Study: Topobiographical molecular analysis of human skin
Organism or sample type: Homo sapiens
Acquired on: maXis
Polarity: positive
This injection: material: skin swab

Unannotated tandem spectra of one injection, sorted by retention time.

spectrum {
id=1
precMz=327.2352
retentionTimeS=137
MZ,Relative [%]
120.082,5
123.046,6
133.086,100
134.090,16
143.105,6
167.138,5
177.112,61
178.114,7
179.118,5
183.105,5
185.089,5
195.124,8
211.076,5
213.123,5
218.071,5
221.135,9
228.072,5
229.157,8
239.148,9
240.155,7
251.088,6
253.101,5
257.095,5
271.091,6
281.033,5
283.173,29
285.283,10
325.152,8
}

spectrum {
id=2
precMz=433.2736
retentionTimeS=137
MZ,Relative [%]
111.054,15
121.067,9
127.039,14
130.052,9
131.052,11
185.052,9
185.164,17
203.068,26
204.063,9
213.172,9
216.089,9
219.103,9
231.170,22
232.172,9
271.065,10
274.137,20
282.084,10
284.124,100
285.124,29
286.128,9
286.156,9
302.133,25
311.125,11
334.658,9
362.745,10
403.135,11
418.695,10
431.301,9
}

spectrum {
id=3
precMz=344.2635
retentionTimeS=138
MZ,Relative [%]
98.977,3
105.033,35
123.043,5
129.102,4
131.069,4
133.085,34
134.091,7
149.061,3
163.076,61
164.081,5
171.097,6
177.111,16
187.110,4
190.100,3
215.102,6
221.140,5
239.150,5
244.129,3
250.070,4
252.134,3
277.084,4
283.174,7
288.076,4
295.780,4
299.127,3
304.037,4
327.202,100
328.204,12
}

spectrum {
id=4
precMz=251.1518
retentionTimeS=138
MZ,Relative [%]
105.030,37
121.100,49
122.060,43
147.034,43
151.071,43
155.100,43
163.076,41
170.060,41
170.995,39
173.084,41
177.064,39
181.084,39
181.917,37
186.140,37
188.052,51
189.142,39
205.088,45
207.112,39
209.070,61
210.075,45
213.088,49
217.095,39
231.114,59
233.133,43
238.235,53
243.009,53
249.108,65
249.143,100
}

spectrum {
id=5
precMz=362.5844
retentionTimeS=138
MZ,Relative [%]
105.033,22
119.083,7
129.105,8
140.051,7
143.116,10
147.044,7
163.075,100
164.077,12
184.095,7
184.125,8
187.093,7
189.035,8
213.094,7
230.113,11
244.058,7
247.099,8
299.220,9
305.156,17
305.203,8
306.163,7
333.201,7
344.174,10
345.089,7
345.148,7
354.170,7
355.789,8
359.149,7
359.709,8
}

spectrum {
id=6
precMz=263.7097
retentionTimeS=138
MZ,Relative [%]
95.084,15
101.023,14
102.092,48
116.071,15
123.116,78
126.054,21
128.108,16
143.094,21
145.050,45
173.122,15
190.126,25
193.139,76
202.108,100
206.146,18
210.141,13
211.082,16
223.819,31
227.143,18
228.119,26
238.909,28
239.156,16
242.191,13
245.152,32
248.106,13
249.926,15
250.168,16
251.169,15
261.111,19
}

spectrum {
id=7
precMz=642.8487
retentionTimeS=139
MZ,Relative [%]
110.071,36
116.073,41
127.050,39
132.083,39
159.093,91
214.077,52
236.069,52
244.103,83
251.128,41
279.135,68
325.124,58
329.152,43
331.041,39
336.155,39
348.684,41
358.126,38
365.140,100
366.136,39
381.183,46
441.131,51
444.750,42
458.207,49
498.217,42
572.277,74
577.283,41
590.293,43
637.278,41
638.046,43
}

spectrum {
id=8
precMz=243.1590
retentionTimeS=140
MZ,Relative [%]
95.052,11
99.044,7
109.063,5
123.080,6
127.076,4
129.067,4
130.055,4
132.102,100
133.106,4
135.081,4
141.068,8
151.112,8
153.090,16
154.047,4
163.119,5
169.122,6
177.119,4
179.103,6
183.104,4
187.094,4
196.017,4
197.128,83
198.132,14
205.122,4
211.133,17
220.125,4
237.067,4
241.142,33
}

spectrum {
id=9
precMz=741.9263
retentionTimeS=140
MZ,Relative [%]
173.126,37
201.093,37
229.090,55
240.132,100
284.152,55
286.115,61
315.185,42
325.128,43
344.138,39
349.186,37
382.142,93
383.149,52
404.134,42
425.160,36
445.141,36
465.031,36
470.337,36
485.237,61
533.268,39
592.477,37
633.956,43
643.275,40
650.486,45
659.283,37
684.087,43
693.537,42
737.921,39
740.313,48
}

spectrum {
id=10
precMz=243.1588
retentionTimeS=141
MZ,Relative [%]
97.967,7
104.059,7
109.065,15
111.085,8
119.084,9
127.113,7
129.062,9
132.012,6
132.102,87
135.081,9
142.072,6
151.115,7
153.089,9
167.105,9
169.020,7
175.113,7
178.092,7
180.106,7
197.128,100
198.133,15
207.077,7
209.118,7
211.134,20
220.028,7
225.116,8
227.049,8
227.130,7
241.141,41
}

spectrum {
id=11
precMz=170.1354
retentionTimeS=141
MZ,Relative [%]
99.042,4
108.081,3
112.075,5
123.080,4
124.112,8
127.099,3
128.107,6
129.109,4
134.095,3
152.107,100
153.110,12
156.074,4
159.072,3
}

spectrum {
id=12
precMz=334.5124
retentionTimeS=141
MZ,Relative [%]
102.095,8
105.032,27
109.083,7
123.118,22
145.051,21
149.059,100
150.063,16
169.096,16
187.095,10
190.157,7
193.137,19
199.062,8
202.105,40
203.979,8
223.816,9
227.138,19
228.117,9
234.183,8
243.099,9
258.133,9
264.105,8
267.801,11
284.194,13
285.180,15
309.703,8
310.213,8
320.965,10
332.129,8
}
